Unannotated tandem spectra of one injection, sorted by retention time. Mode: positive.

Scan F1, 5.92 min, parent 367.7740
S [>50%]: 367.7740
M [10-50%]: 172.1694
W [<10%]: 173.1724,230.2091,306.2653,331.2079

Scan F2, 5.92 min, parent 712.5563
S [>50%]: 712.5567
W [<10%]: 712.2359

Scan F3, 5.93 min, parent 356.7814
S [>50%]: 172.1700
M [10-50%]: 173.1721,230.2113
W [<10%]: 114.1279

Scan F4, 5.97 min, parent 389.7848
S [>50%]: 389.7848
W [<10%]: 130.1234,158.1540,167.0375,172.1680,216.1928

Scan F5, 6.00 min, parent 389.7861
S [>50%]: 389.7855
W [<10%]: 149.0221,158.1551,216.1944,369.1619,371.2280

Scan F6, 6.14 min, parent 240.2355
S [>50%]: 240.2317
M [10-50%]: 166.0606
W [<10%]: 112.0743,142.1222,183.1736

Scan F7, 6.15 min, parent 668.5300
S [>50%]: 668.5297
W [<10%]: 365.2759

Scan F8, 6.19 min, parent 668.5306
S [>50%]: 668.5306

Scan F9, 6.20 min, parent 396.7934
S [>50%]: 396.7932
W [<10%]: 172.1698,173.1739,230.2140,273.1689,381.2492,389.2443

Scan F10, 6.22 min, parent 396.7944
S [>50%]: 396.7938
M [10-50%]: 172.1693
W [<10%]: 136.9216,173.1733,230.2091,248.2207,288.2539,289.2567,313.2082,389.2531

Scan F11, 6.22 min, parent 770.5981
S [>50%]: 770.5992

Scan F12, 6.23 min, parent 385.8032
S [>50%]: 172.1701
M [10-50%]: 173.1728,230.2114
W [<10%]: 248.2224

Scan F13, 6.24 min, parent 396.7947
S [>50%]: 396.7946
W [<10%]: 144.1393,172.1701,173.1726,230.2103,231.2142,313.1931,371.2415,389.2528,390.2495

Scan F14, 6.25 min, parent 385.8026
S [>50%]: 172.1699
M [10-50%]: 173.1725,230.2111

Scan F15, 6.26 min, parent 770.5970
S [>50%]: 770.5977
W [<10%]: 430.3608

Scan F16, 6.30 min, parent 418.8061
S [>50%]: 418.8041
W [<10%]: 158.1529,272.2581

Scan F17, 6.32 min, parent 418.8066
S [>50%]: 418.8055
W [<10%]: 158.1551,216.1995,389.7712

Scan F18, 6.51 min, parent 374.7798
S [>50%]: 374.7810
M [10-50%]: 172.1690,173.1735
W [<10%]: 114.1288,226.2154,230.2110

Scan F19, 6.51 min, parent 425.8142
S [>50%]: 425.8148
M [10-50%]: 172.1688
W [<10%]: 230.2092,389.2526

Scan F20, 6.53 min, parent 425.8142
S [>50%]: 425.8144
M [10-50%]: 172.1692
W [<10%]: 173.1708,230.2089,248.2192,313.1956

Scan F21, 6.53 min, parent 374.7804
S [>50%]: 374.7798
M [10-50%]: 172.1706,230.2132
W [<10%]: 114.1307,173.1735,226.2144,248.2169

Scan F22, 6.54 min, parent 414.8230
S [>50%]: 172.1698
M [10-50%]: 173.1725,230.2099

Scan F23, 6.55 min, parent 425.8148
S [>50%]: 425.8138
M [10-50%]: 172.1696
W [<10%]: 114.1261,173.1717,230.2122,248.2252,306.2600,331.2087,389.2471,422.3464

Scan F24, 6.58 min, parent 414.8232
S [>50%]: 172.1699
M [10-50%]: 173.1722,230.2105
W [<10%]: 248.2208,288.2513

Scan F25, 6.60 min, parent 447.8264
S [>50%]: 447.8268
W [<10%]: 158.1557,212.2371,216.1945

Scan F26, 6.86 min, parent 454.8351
S [>50%]: 454.8350
M [10-50%]: 172.1703
W [<10%]: 133.0878,173.1714

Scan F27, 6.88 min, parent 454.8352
S [>50%]: 454.8351
M [10-50%]: 172.1702
W [<10%]: 173.1707,231.2163,324.2802,389.2500,447.2908

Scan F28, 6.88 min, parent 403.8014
S [>50%]: 403.7999
M [10-50%]: 172.1691
W [<10%]: 113.9633,136.9234,173.1732,230.2085,270.2383,298.2706

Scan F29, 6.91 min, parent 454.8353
S [>50%]: 454.8355
M [10-50%]: 172.1696
W [<10%]: 447.3043

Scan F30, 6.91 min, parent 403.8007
S [>50%]: 172.1691,403.8013
M [10-50%]: 173.1717
W [<10%]: 115.9657,136.9216,230.2120,345.2255

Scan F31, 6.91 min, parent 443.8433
S [>50%]: 172.1697
M [10-50%]: 173.1708,230.2113
W [<10%]: 115.9628,231.2156,241.1143,248.2231,288.2518,306.2603,364.3026

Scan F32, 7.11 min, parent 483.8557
S [>50%]: 483.8552
M [10-50%]: 172.1689
W [<10%]: 226.2164,230.2103

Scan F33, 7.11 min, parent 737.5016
S [>50%]: 737.4985

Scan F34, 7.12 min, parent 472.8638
S [>50%]: 172.1695
M [10-50%]: 173.1710,230.2101
W [<10%]: 231.2136,248.2218,288.2536

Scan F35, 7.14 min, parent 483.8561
S [>50%]: 483.8558
M [10-50%]: 172.1698
W [<10%]: 173.1707,226.2148,230.2180,288.2511,447.2996

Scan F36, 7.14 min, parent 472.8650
S [>50%]: 172.1697
M [10-50%]: 173.1725,230.2112
W [<10%]: 248.2209,362.2955,364.2986

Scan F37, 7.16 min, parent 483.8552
S [>50%]: 483.8542
M [10-50%]: 172.1699,350.3031
W [<10%]: 173.1656,226.2173,288.2568,306.2578,351.3064

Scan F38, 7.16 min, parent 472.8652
S [>50%]: 172.1698
M [10-50%]: 173.1751,230.2110
W [<10%]: 114.1285,288.2538,346.2990,362.2929,364.3045,404.3397

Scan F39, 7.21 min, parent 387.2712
S [>50%]: 254.2472,387.2704
W [<10%]: 255.2484,282.2727

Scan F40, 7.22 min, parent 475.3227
S [>50%]: 475.3221
M [10-50%]: 172.1703
W [<10%]: 260.2243,306.2641,351.1378,387.1478,405.1643,423.1642

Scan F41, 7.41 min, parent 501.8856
S [>50%]: 172.1698
M [10-50%]: 173.1735
W [<10%]: 114.1278,230.2089,346.2980,478.3736

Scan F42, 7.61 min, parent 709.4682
S [>50%]: 709.4708
W [<10%]: 227.2029

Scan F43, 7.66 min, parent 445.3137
S [>50%]: 445.3132
M [10-50%]: 443.2040
W [<10%]: 142.9366,326.3021

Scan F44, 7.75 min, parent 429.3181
S [>50%]: 308.2935,429.3173
M [10-50%]: 309.2980
W [<10%]: 310.2984

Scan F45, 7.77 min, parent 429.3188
S [>50%]: 429.3190
M [10-50%]: 308.2933,309.2986
W [<10%]: 310.2996

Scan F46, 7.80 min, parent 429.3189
S [>50%]: 429.3183
M [10-50%]: 308.2939
W [<10%]: 309.2968,310.2978,331.2095,389.2544

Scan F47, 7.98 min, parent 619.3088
S [>50%]: 619.3088
M [10-50%]: 499.3589
W [<10%]: 124.9907,133.0869,177.1128,500.3672,539.3508

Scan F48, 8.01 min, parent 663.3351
S [>50%]: 663.3359
W [<10%]: 543.3801,661.3972,661.4402

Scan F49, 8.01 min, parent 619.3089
S [>50%]: 619.3093
W [<10%]: 133.0864,177.1099,499.3564,617.3728

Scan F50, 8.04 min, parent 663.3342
S [>50%]: 663.3343
W [<10%]: 133.0871,177.1102,543.3880,661.3988

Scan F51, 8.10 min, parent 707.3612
S [>50%]: 707.3589
M [10-50%]: 705.4156
W [<10%]: 133.0853,606.4252

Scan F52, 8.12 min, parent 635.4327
S [>50%]: 635.4332
W [<10%]: 147.0787,177.1119,247.2064,633.3367

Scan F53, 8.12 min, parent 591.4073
S [>50%]: 591.4063
W [<10%]: 133.0859,144.0731,166.0889,172.1687,177.1138,188.1051,247.2052,291.2285,495.2596

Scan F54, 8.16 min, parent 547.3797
S [>50%]: 547.3815
W [<10%]: 133.0843,166.0887,177.1119,209.1147,221.1384,247.2063,451.2321,495.2542,545.3719

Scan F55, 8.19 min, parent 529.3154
S [>50%]: 529.3165
M [10-50%]: 247.2052
W [<10%]: 133.0906,165.0886,407.2081,451.2355,526.8152

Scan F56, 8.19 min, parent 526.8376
S [>50%]: 121.0649,133.0884,165.0895,177.1107,247.2026,407.2022,495.2544

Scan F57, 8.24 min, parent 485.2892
S [>50%]: 227.2009,485.2918
M [10-50%]: 228.2059,310.3054,354.3364

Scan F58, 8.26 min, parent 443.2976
S [>50%]: 443.2969
M [10-50%]: 308.2928
W [<10%]: 144.0632

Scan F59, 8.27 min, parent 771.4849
S [>50%]: 771.4830
W [<10%]: 133.0892

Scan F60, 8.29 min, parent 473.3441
S [>50%]: 354.3344,473.3433
M [10-50%]: 355.3407
W [<10%]: 133.0858,177.1115,195.1225,377.3232

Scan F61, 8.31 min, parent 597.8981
S [>50%]: 595.3802
M [10-50%]: 133.0867,144.0769,177.1117,596.3800
W [<10%]: 117.0918,166.0904,221.1371,333.1849,420.2386

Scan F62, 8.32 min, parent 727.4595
S [>50%]: 727.4588
W [<10%]: 291.2271

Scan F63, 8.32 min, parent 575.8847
S [>50%]: 133.0851,144.0761,177.1112,333.1907,377.2143
M [10-50%]: 166.0905,188.1025,221.1366,265.1586,376.2023

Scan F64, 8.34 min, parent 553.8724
S [>50%]: 551.3544
M [10-50%]: 133.0868,144.0764,177.1116,221.1375,289.1591,333.1886,377.2107,552.3578
W [<10%]: 188.1010

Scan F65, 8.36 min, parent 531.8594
S [>50%]: 133.0867,144.0753,177.1118,289.1603,333.1865,377.2114
M [10-50%]: 166.0892,221.1430,419.2262,529.3715

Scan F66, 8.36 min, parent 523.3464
S [>50%]: 443.3339
M [10-50%]: 133.0856,177.1126,333.1878,444.3347
W [<10%]: 144.0782,289.1642,375.1944,377.2120,385.2558

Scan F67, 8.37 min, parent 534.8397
S [>50%]: 534.8400
M [10-50%]: 133.0883,177.1105,333.1876,377.2226,532.3903
W [<10%]: 144.0792,210.1192

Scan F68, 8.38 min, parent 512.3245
S [>50%]: 512.3240
W [<10%]: 133.0868,144.0758,166.0895,177.1111,221.1352,289.1619,333.1897,377.2144,509.3269

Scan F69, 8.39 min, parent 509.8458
S [>50%]: 507.3287
M [10-50%]: 508.3313
W [<10%]: 133.0856,144.0762,177.1121,333.1889,377.2124

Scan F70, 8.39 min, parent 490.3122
S [>50%]: 490.3098
W [<10%]: 133.0865,144.0775,221.1356,289.1606,333.1884,481.2601,487.3571,487.8062,488.3640

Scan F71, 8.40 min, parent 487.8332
S [>50%]: 133.0864,144.0761,177.1119
M [10-50%]: 221.1395,289.1617,333.1895,375.2004,377.2145,481.2592,485.3428

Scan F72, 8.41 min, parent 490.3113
S [>50%]: 490.3106
M [10-50%]: 487.3582,488.3663
W [<10%]: 133.0884,144.0758,289.1612,333.1872,375.1963,377.2120,487.8007

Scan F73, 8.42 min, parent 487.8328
S [>50%]: 121.0621,133.0850,144.0759,166.0920,177.1145,221.1406,247.2056,333.1844,377.2114,485.3413

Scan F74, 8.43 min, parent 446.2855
S [>50%]: 446.2834
M [10-50%]: 444.3360
W [<10%]: 133.0859,144.0731,177.1100,333.1898,437.2483,443.2731,443.3294,443.7766

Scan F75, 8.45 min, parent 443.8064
S [>50%]: 133.0859,144.0725,166.0898,177.1118,277.0961,289.1644,333.1883,385.2864,437.2379
M [10-50%]: 308.2945

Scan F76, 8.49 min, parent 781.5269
S [>50%]: 781.5272
W [<10%]: 133.0853

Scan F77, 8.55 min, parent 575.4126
S [>50%]: 575.4121

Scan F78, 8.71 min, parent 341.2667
S [>50%]: 341.2664
M [10-50%]: 106.0860,283.2630,326.3045
W [<10%]: 95.0850,282.2772,284.2695

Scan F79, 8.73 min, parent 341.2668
S [>50%]: 341.2667
M [10-50%]: 106.0861,283.2628
W [<10%]: 326.3065

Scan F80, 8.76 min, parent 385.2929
S [>50%]: 385.2923
M [10-50%]: 297.2785
W [<10%]: 298.2813,324.3277

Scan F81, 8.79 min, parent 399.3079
S [>50%]: 399.3084
W [<10%]: 309.2799,397.2941

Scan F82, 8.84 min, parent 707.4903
S [>50%]: 707.4897

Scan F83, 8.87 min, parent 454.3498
S [>50%]: 454.3496
W [<10%]: 177.1140,275.1107,370.3016

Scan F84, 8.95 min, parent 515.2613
S [>50%]: 515.2615
M [10-50%]: 142.9374
W [<10%]: 133.0874,395.3148,396.3201,411.3079,435.3036

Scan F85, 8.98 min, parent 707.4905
S [>50%]: 707.4898

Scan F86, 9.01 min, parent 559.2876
S [>50%]: 559.2861
W [<10%]: 133.0857,142.9360,283.1696,439.3391,440.3439,479.3282,557.3876

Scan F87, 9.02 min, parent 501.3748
S [>50%]: 501.3744
W [<10%]: 382.3723,499.3457

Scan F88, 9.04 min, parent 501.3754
S [>50%]: 501.3738
W [<10%]: 115.9623,156.0015,209.0842,382.3648,499.3593

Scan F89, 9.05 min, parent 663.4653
S [>50%]: 663.4641
W [<10%]: 661.4229

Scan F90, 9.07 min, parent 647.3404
S [>50%]: 647.3384
W [<10%]: 177.1113,527.3896,645.4609

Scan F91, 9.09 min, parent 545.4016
S [>50%]: 545.3992
W [<10%]: 447.2910,504.3228

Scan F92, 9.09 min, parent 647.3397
S [>50%]: 647.3405
W [<10%]: 133.0847,184.0772,527.3945,645.4533

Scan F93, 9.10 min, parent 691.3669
S [>50%]: 691.3654
W [<10%]: 571.4190,591.4343,689.4689

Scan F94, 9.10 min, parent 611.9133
S [>50%]: 133.0863,166.0866,177.1113,221.1375
M [10-50%]: 144.0760,333.1927,377.2160

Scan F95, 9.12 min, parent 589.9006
S [>50%]: 133.0878,144.0775,177.1122,210.1119
M [10-50%]: 289.1633,333.1891,427.2960

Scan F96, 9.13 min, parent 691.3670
S [>50%]: 691.3652
W [<10%]: 571.4194,689.4848

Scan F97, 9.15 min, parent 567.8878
S [>50%]: 133.0846,144.0747,177.1108,333.1907
M [10-50%]: 166.0893,289.1625,377.2142,419.2158,421.2423

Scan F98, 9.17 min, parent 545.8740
S [>50%]: 133.0859,144.0770,333.1905
M [10-50%]: 177.1101,221.1373,289.1634,309.1863,375.1972,377.2155,421.2392

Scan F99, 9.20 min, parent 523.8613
S [>50%]: 133.0858,144.0771,177.1128,333.1873,377.2124
M [10-50%]: 166.0895,188.1013,221.1390,283.2664,413.2779

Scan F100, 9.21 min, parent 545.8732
S [>50%]: 133.0884,334.1966,421.2438

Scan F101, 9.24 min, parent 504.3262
S [>50%]: 504.3245
M [10-50%]: 177.1128,501.3752,502.3784
W [<10%]: 133.0851,166.0875,289.1630,333.1863,377.2169,482.2490

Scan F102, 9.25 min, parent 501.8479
S [>50%]: 133.0861,144.0759,177.1126,333.1862
M [10-50%]: 166.0862,221.1360,289.1609,334.1852,377.2162,421.2347

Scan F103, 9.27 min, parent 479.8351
S [>50%]: 133.0853,144.0774,166.0893,177.1149
M [10-50%]: 134.0874,333.1870,377.2122,419.2266,421.2397,471.3236

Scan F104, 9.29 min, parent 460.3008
S [>50%]: 460.2995
M [10-50%]: 457.3499
W [<10%]: 133.0862,177.1106,326.3085,333.1860,375.1981,377.2146,419.2211,458.3513

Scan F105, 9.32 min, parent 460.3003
S [>50%]: 457.3472,458.3511,460.3008
M [10-50%]: 133.0849,144.0763,326.3071

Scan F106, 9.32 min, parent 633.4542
S [>50%]: 633.4548

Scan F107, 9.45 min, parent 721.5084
S [>50%]: 721.5051
W [<10%]: 720.4278

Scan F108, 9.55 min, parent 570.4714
S [>50%]: 215.1273,311.2934
M [10-50%]: 312.2958,570.4705
W [<10%]: 125.0965,216.1311,283.2649,313.2975

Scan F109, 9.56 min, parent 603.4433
S [>50%]: 603.4431

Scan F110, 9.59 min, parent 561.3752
S [>50%]: 559.4167
M [10-50%]: 561.3751

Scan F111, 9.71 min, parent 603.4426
S [>50%]: 603.4423
W [<10%]: 601.4088

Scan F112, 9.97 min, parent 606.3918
S [>50%]: 603.4431,604.4467,606.3923
W [<10%]: 144.0744,177.1120

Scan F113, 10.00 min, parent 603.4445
S [>50%]: 603.4437
W [<10%]: 133.0840

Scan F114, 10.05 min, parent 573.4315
S [>50%]: 573.4330
W [<10%]: 572.4151

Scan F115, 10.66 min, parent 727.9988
S [>50%]: 133.0865,144.0765,166.0895,177.1116,221.1404
M [10-50%]: 188.1066,347.1637

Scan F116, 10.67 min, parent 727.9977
S [>50%]: 133.0865,144.0763,166.0875,177.1103,188.1010
M [10-50%]: 210.1161,333.1834,377.2225,701.4049,727.9931

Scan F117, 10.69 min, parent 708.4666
S [>50%]: 708.4608
M [10-50%]: 133.0841,144.0770
W [<10%]: 166.0890,177.1123,188.1021,221.1347,265.1632,377.2116

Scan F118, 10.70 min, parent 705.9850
S [>50%]: 133.0867,144.0764,166.0889,177.1123,210.1182
M [10-50%]: 102.0681,188.1059,333.1872

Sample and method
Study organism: Homo sapiens
MS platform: maXis
Preparation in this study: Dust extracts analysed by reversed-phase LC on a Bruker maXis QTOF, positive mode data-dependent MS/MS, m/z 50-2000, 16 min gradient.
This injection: material: child mattress dust; health: asthma
Data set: Mattress Dust
Accession: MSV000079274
